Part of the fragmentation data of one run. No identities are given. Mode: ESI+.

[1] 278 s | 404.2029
strong (>30%): 404.207
medium (5-30%): 84.962 243.039 250.091 253.113 301.956 305.169 329.168 362.349 402.194

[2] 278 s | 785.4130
strong (>30%): 785.420
medium (5-30%): 87.047 373.055 385.135 429.436 435.686 477.985 502.900 636.356 739.907

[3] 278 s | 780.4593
strong (>30%): 419.032 442.463 477.773 502.075 556.925 576.838 619.682 693.991 736.039 763.461

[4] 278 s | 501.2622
strong (>30%): 501.262
medium (5-30%): 225.980 283.150 327.195 395.480 428.510 490.195 490.769 498.243 498.750

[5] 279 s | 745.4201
strong (>30%): 745.417
weak (<5%): 90.063 133.089 181.084 367.949 380.882 553.929 557.758 640.502 685.085

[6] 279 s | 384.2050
strong (>30%): 384.209
medium (5-30%): 150.936 162.948 189.042 196.993 259.045 312.943 362.991 367.351 381.694

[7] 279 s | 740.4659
strong (>30%): 89.061 90.068 248.911 318.871 424.978 723.431 724.446 740.474
medium (5-30%): 266.904 352.374

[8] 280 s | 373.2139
strong (>30%): 111.044 129.055 147.064
medium (5-30%): 89.060 133.085 261.143 270.950 273.978 280.989 331.703

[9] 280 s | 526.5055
strong (>30%): 523.265 523.769 526.507
medium (5-30%): 131.004 303.937 338.123 355.046 437.256 503.880 524.275

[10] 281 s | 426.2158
strong (>30%): 426.216
medium (5-30%): 89.062 252.128 274.135 415.218 415.727 423.204 423.707 424.203
weak (<5%): 377.390

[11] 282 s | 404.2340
strong (>30%): 89.064 129.055 133.088 137.062
medium (5-30%): 161.065 178.997 197.108 289.133 306.067 351.194

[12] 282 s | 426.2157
strong (>30%): 423.705 426.215
medium (5-30%): 190.908 227.107 306.143 346.012 347.163 372.424 383.814 395.234

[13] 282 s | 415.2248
strong (>30%): 133.085 413.273 415.230
medium (5-30%): 87.046 153.038 177.114 202.147 274.151 282.886 314.007

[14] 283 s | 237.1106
strong (>30%): 237.115
medium (5-30%): 116.965 123.041 131.006 141.054 195.019 196.963 201.932 209.950 217.076

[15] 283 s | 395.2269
strong (>30%): 89.061 133.088 144.078 166.093 177.114 393.303
medium (5-30%): 188.100 276.091 320.991 393.210

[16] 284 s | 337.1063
strong (>30%): 337.108
medium (5-30%): 132.050 190.875 202.123 246.060 252.943 276.160 277.089 323.077 335.086

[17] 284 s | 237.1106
strong (>30%): 123.045 237.111
medium (5-30%): 99.971 149.010 171.036 191.030 195.006 198.012 215.001 230.968

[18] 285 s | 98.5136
strong (>30%): 87.005 96.010
medium (5-30%): 88.024 96.985

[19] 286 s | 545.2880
strong (>30%): 542.280 542.778 545.283
medium (5-30%): 133.086 393.209 498.496 498.993 507.499 526.504 534.288

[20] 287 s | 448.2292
strong (>30%): 448.227
medium (5-30%): 131.002 184.990 237.113 333.112 338.004 339.192 359.251 437.238 445.724

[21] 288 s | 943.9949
strong (>30%): 943.986
medium (5-30%): 195.141 312.919 427.984 503.695 533.319 759.680 789.928 866.896 885.071

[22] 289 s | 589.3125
strong (>30%): 589.310
medium (5-30%): 89.062 133.088 556.304 564.283 569.126 578.349 586.306 586.807 587.303

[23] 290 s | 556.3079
strong (>30%): 89.062
medium (5-30%): 133.089 177.116 225.100 243.049 261.132 375.199 393.211 481.265 545.837

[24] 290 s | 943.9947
strong (>30%): 943.984
medium (5-30%): 153.997 206.159 241.902 248.939 340.281 504.893 568.229 688.269 786.264

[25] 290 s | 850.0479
strong (>30%): 807.996
medium (5-30%): 228.911 266.930 318.968 471.964 536.394 598.344 675.986 808.997 850.051

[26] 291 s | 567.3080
strong (>30%): 133.087 564.287 567.301
medium (5-30%): 89.062 95.051 177.114 189.042 556.304 564.793 565.293

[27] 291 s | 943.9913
strong (>30%): 943.992
medium (5-30%): 363.417 379.851 391.962 467.448 474.841 691.420 735.797 756.423 808.918

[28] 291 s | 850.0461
strong (>30%): 807.999
medium (5-30%): 339.935 431.949 563.963 583.969 631.776 675.973 808.926 808.991 850.055

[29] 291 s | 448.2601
strong (>30%): 89.060 107.005 133.086 166.091 188.104
medium (5-30%): 111.037 177.111 233.138 428.754 439.251

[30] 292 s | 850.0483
strong (>30%): 808.001
medium (5-30%): 236.964 246.922 247.013 267.191 299.925 319.933 604.433 809.003 850.044

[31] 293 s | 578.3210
strong (>30%): 89.062 133.087 177.115 305.160 393.206
medium (5-30%): 283.181 331.172 437.236 477.218 481.258

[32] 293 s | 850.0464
strong (>30%): 808.000 809.008
medium (5-30%): 160.975 162.925 299.927 359.965 449.957 549.548 655.970 850.056

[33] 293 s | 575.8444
strong (>30%): 243.119 526.505
medium (5-30%): 87.044 89.063 133.086 283.178 305.160 327.175 393.217 481.263

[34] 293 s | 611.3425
strong (>30%): 89.061 133.088 586.809 608.313 608.811 609.821
medium (5-30%): 99.045 283.140 437.241 609.315

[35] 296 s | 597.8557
strong (>30%): 89.061 133.087 393.212
medium (5-30%): 87.044 221.137 283.174 287.144 349.179 438.238 481.256

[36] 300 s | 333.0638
strong (>30%): 333.062
medium (5-30%): 121.959 139.006 160.078 174.104 213.082 266.906 276.958 289.991 301.123

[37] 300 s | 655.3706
strong (>30%): 89.061 133.088 177.112 652.341 652.842
medium (5-30%): 155.070 283.177 371.221 375.200 653.352

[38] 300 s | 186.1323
strong (>30%): 145.107 163.118
medium (5-30%): 93.038 127.095 128.950 163.001 164.117 181.126 181.954 186.135

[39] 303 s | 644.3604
strong (>30%): 89.062 133.088 177.114 525.287 644.357
medium (5-30%): 261.134 327.202 393.211 437.238 481.265

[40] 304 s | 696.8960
strong (>30%): 87.046 89.062 133.087 177.114 688.393
medium (5-30%): 251.081 393.208 437.243 674.357 688.888

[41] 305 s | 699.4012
strong (>30%): 89.061 133.088 177.113 696.365 696.869
medium (5-30%): 331.179 437.230 463.256 674.356 697.376

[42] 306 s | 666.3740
strong (>30%): 89.061 133.088 437.234 666.376
medium (5-30%): 221.141 287.147 305.156 481.260 525.286 655.390

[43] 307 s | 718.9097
strong (>30%): 89.061 133.089 177.110 305.161 481.266 696.358 708.419 710.402 710.903
medium (5-30%): 221.142

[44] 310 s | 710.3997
strong (>30%): 89.061 133.088 177.114 437.238 481.256 710.399
medium (5-30%): 305.159 349.184 393.210 569.305

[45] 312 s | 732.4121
strong (>30%): 89.061 133.088 177.113
medium (5-30%): 87.047 221.139 349.185 437.237 481.265 525.289 732.414

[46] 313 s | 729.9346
strong (>30%): 89.061 133.088
medium (5-30%): 177.114 243.126 305.155 349.186 393.212 437.244 481.260 569.315

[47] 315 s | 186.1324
strong (>30%): 163.115
medium (5-30%): 75.028 99.063 113.964 127.095 145.105 161.931 167.104 181.124 181.954

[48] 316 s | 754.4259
strong (>30%): 89.061 133.089
medium (5-30%): 87.046 95.049 177.112 232.132 393.206 419.227 481.263 569.317

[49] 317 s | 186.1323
strong (>30%): 163.116
medium (5-30%): 75.027 79.021 84.960 127.094 143.963 145.107 181.125 186.132
weak (<5%): 128.951

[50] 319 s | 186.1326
strong (>30%): 127.097 145.105 163.117
medium (5-30%): 75.027 99.064 123.115 136.954 181.123 181.950 186.134

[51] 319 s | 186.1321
strong (>30%): 127.095 145.107 163.117 181.127
medium (5-30%): 75.028 93.039 99.063 125.062 164.116 186.132

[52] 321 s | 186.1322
strong (>30%): 145.105 163.115
medium (5-30%): 75.028 99.067 113.964 118.943 127.094 164.116 181.126 186.129

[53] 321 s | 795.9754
strong (>30%): 89.062 90.063 133.089
medium (5-30%): 175.026 201.118 419.242 449.965 511.143 570.312 663.251

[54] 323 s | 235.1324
strong (>30%): 235.131
medium (5-30%): 110.042 140.035 177.009 191.978 192.968 195.095 212.010 212.994 233.076

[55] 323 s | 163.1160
strong (>30%): 118.029 119.054 128.050 130.967 138.054 140.062 145.105 149.056 151.063 160.059

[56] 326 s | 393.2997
strong (>30%): 393.299
medium (5-30%): 144.978 200.098 220.918 241.925 242.948 264.153 282.871 293.171 300.871

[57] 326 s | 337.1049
strong (>30%): 337.104
medium (5-30%): 172.959 204.919 264.958 266.088 272.215 278.053 278.976 295.199 313.951

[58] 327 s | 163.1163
strong (>30%): 128.050 140.064 145.064 151.070 160.072 163.113
medium (5-30%): 107.088 109.022 149.065 158.066

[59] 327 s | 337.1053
strong (>30%): 337.106
medium (5-30%): 113.064 115.036 131.003 139.007 191.086 198.988 231.147 277.141 291.092

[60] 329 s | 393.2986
strong (>30%): 393.296
medium (5-30%): 131.003 137.096 179.104 193.005 250.980 286.940 313.938 348.993 361.139

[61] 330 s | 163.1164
strong (>30%): 128.050 137.055
medium (5-30%): 95.009 113.967 118.026 119.047 138.058 140.062 149.069 151.071

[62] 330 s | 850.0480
strong (>30%): 808.000
medium (5-30%): 89.060 373.226 411.937 456.128 675.969 717.791 794.034 808.992 850.044

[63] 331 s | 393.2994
strong (>30%): 393.297
medium (5-30%): 132.957 158.061 185.048 238.114 249.789 307.084 322.875 326.958 372.924

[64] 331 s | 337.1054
strong (>30%): 337.105
medium (5-30%): 123.006 128.900 136.046 146.999 224.956 239.919 255.136 277.145 331.211

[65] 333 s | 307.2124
strong (>30%): 239.110 307.213
medium (5-30%): 153.137 155.017 171.012 189.020 196.076 212.982 233.098 305.158

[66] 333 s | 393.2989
strong (>30%): 393.296
medium (5-30%): 154.063 166.983 173.067 230.221 259.034 271.085 280.025 347.184 349.017

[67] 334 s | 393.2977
strong (>30%): 393.296
medium (5-30%): 97.063 131.977 159.007 160.987 223.051 251.129 251.995 289.090 356.978

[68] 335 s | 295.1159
strong (>30%): 295.117
medium (5-30%): 144.063 150.043 163.970 169.050 220.983 250.910 252.965 253.882 293.129

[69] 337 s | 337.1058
strong (>30%): 337.106
medium (5-30%): 97.026 102.058 123.083 144.985 172.955 207.921 260.935 295.193 332.917

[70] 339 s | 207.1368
strong (>30%): 84.960 207.139
medium (5-30%): 125.991 131.003 149.014 166.983 167.104 168.029 184.990 202.999

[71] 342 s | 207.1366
strong (>30%): 207.137
medium (5-30%): 84.963 125.988 184.992
weak (<5%): 131.002 143.994 149.014 166.977 202.999 205.097

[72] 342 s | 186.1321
strong (>30%): 163.117 181.127
medium (5-30%): 75.027 79.022 89.043 107.054 121.070 127.096 145.105 186.133

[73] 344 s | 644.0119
strong (>30%): 554.247
medium (5-30%): 89.059 221.027 414.080 500.202 536.242 555.255 573.295 602.024 606.018

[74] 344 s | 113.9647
strong (>30%): 91.002 100.009 113.965
medium (5-30%): 90.948 92.001 99.007 110.008

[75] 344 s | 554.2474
strong (>30%): 554.243
medium (5-30%): 243.899 446.168 480.448 500.209 501.215 518.226 520.233 532.482 536.233

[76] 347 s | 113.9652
strong (>30%): 91.001 92.002 100.008 101.007 113.965
medium (5-30%): 81.995 82.996 90.949 96.043 108.956

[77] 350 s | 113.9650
strong (>30%): 81.998 82.996 90.950 91.003 92.000 100.009 100.943 110.012 113.964
medium (5-30%): 97.990

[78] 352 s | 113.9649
strong (>30%): 81.998 90.948 91.003 100.008 113.966
medium (5-30%): 100.028 101.007 104.022 108.961 109.011

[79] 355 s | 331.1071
strong (>30%): 164.983 182.997 239.061 257.071 275.083 276.086 331.108
medium (5-30%): 149.063 201.002 234.947

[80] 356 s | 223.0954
strong (>30%): 219.019 223.094
medium (5-30%): 83.089 113.965 141.094 141.957 153.961 164.985 182.995 201.011

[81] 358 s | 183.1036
strong (>30%): 97.970 113.965 141.961 159.967
medium (5-30%): 131.975 140.987 143.923 143.961 164.997 177.980

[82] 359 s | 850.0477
strong (>30%): 808.005
medium (5-30%): 222.163 227.926 255.989 299.931 431.943 543.956 676.004 809.004 850.047

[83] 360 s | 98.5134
strong (>30%): 87.006
medium (5-30%): 77.998 84.973 96.012

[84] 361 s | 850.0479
strong (>30%): 808.004
medium (5-30%): 175.988 212.919 245.936 299.932 655.959 694.001 809.006 810.007 850.051

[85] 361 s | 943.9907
strong (>30%): 943.988
medium (5-30%): 249.920 429.307 462.073 497.066 523.102 566.477 637.323 644.012 746.848

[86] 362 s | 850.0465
strong (>30%): 808.000
medium (5-30%): 357.955 609.810 610.727 809.005 850.046
weak (<5%): 319.932 471.960 543.969 695.982

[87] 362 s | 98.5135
strong (>30%): 87.006
medium (5-30%): 94.996
weak (<5%): 96.008

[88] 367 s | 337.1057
strong (>30%): 337.106
medium (5-30%): 84.958 97.046 140.915 181.082 223.989 277.148 296.976 317.126 335.215

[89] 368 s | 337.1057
strong (>30%): 337.105
medium (5-30%): 131.003 161.012 161.057 168.904 170.931 239.128 292.888 313.198 331.219

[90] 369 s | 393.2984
strong (>30%): 393.296
medium (5-30%): 184.885 186.875 197.052 229.927 247.932 278.946 291.947 307.339 365.370

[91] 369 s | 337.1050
strong (>30%): 337.109
medium (5-30%): 149.017 158.958 207.117 239.062 251.139 263.024 266.290 276.888 321.166

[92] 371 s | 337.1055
strong (>30%): 337.107
medium (5-30%): 165.003 168.948 219.018 228.051 251.063 254.030 258.030 263.994 331.221

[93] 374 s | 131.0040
strong (>30%): 121.967
medium (5-30%): 78.000 87.008 88.953 93.021 98.017 99.014 109.035 119.012 121.036

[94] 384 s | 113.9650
strong (>30%): 81.999 91.003 113.966
medium (5-30%): 84.016 90.950 92.001 95.016 100.012 100.942 100.994

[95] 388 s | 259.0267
strong (>30%): 131.004 149.015 166.976 184.992 223.053
medium (5-30%): 82.982 167.024 186.051 188.062 247.769

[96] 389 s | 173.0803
strong (>30%): 90.905 131.930
medium (5-30%): 88.014 112.960 122.021 126.067 128.998 132.039 150.021 173.082

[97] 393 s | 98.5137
strong (>30%): 87.005
medium (5-30%): 78.000 82.999 86.008 96.010

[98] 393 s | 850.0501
strong (>30%): 807.998
medium (5-30%): 164.960 345.777 381.826 523.933 581.984 675.988 809.008 810.028 850.049

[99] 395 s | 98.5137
strong (>30%): 87.004 96.012
medium (5-30%): 77.998 79.052 82.997 86.005 88.007 97.012
weak (<5%): 88.076

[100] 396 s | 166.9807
strong (>30%): 84.961
medium (5-30%): 87.987 109.064 111.046 125.988 130.998 144.007 149.012 151.997 163.021

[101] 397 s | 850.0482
strong (>30%): 807.999 809.009
medium (5-30%): 227.925 302.869 367.046 436.939 551.284 561.183 676.999 850.048

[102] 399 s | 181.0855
strong (>30%): 97.969 123.042 181.087
medium (5-30%): 107.081 138.925 141.959 148.981 159.967 179.062 179.086

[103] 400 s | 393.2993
strong (>30%): 393.298
medium (5-30%): 131.008 228.973 240.900 251.969 298.997 313.012 344.926 358.006 380.964

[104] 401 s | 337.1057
strong (>30%): 337.105
medium (5-30%): 145.934 149.137 208.810 221.114 274.047 277.211 285.865 299.015 325.019

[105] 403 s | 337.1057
strong (>30%): 337.105
medium (5-30%): 157.992 193.084 195.036 217.114 248.203 249.110 251.052 294.894 335.181

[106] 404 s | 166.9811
strong (>30%): 84.961 149.011
medium (5-30%): 82.982 102.972 125.990 131.004 144.001 147.033 149.062 162.010

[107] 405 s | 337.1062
strong (>30%): 337.105
medium (5-30%): 131.002 184.137 186.938 195.033 211.040 248.997 277.147 279.125 294.844

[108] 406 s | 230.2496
strong (>30%): 230.253
medium (5-30%): 124.090 124.992 131.974 143.995 151.961 195.138 196.133 212.243 219.015

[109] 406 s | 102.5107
strong (>30%): 79.019 88.025 97.030
weak (<5%): 75.011 79.068 80.019 81.995 91.029

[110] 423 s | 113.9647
strong (>30%): 91.003 100.008 113.966
medium (5-30%): 83.014 86.059 90.947 92.000 103.010 106.029

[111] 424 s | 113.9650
strong (>30%): 90.949 113.965
medium (5-30%): 81.998 91.001 92.003 100.943 101.015 108.957 109.013

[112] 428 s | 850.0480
strong (>30%): 807.997
medium (5-30%): 245.940 247.932 319.942 339.943 353.338 462.010 807.930 808.999 809.999

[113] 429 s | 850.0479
strong (>30%): 807.998
medium (5-30%): 245.936 299.929 318.173 455.272 474.059 563.960 675.984 808.996 850.038

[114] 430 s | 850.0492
strong (>30%): 808.000
medium (5-30%): 245.938 308.957 675.979 730.724 809.007 850.044
weak (<5%): 236.962 339.197 657.802

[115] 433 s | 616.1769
strong (>30%): 498.146 557.166 616.178
medium (5-30%): 225.931 246.924 254.923 274.938 475.990 496.152 614.179

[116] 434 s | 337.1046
strong (>30%): 337.106
medium (5-30%): 146.009 194.001 239.969 261.070 267.917 280.044 309.023 331.224 335.207

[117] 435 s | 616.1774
strong (>30%): 557.167 616.179
medium (5-30%): 483.132 497.146 498.151 499.158 558.165 614.184
weak (<5%): 267.938 484.124

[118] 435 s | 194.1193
strong (>30%): 169.961 194.117
medium (5-30%): 107.961 128.961 129.997 134.076 135.044 149.009 151.949 154.970

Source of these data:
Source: Mus musculus
Mass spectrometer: maXis 4G
Setting: germ-free
Dose: 10x dilution
Material: portal vein blood plasma
Extract: methanol
Title: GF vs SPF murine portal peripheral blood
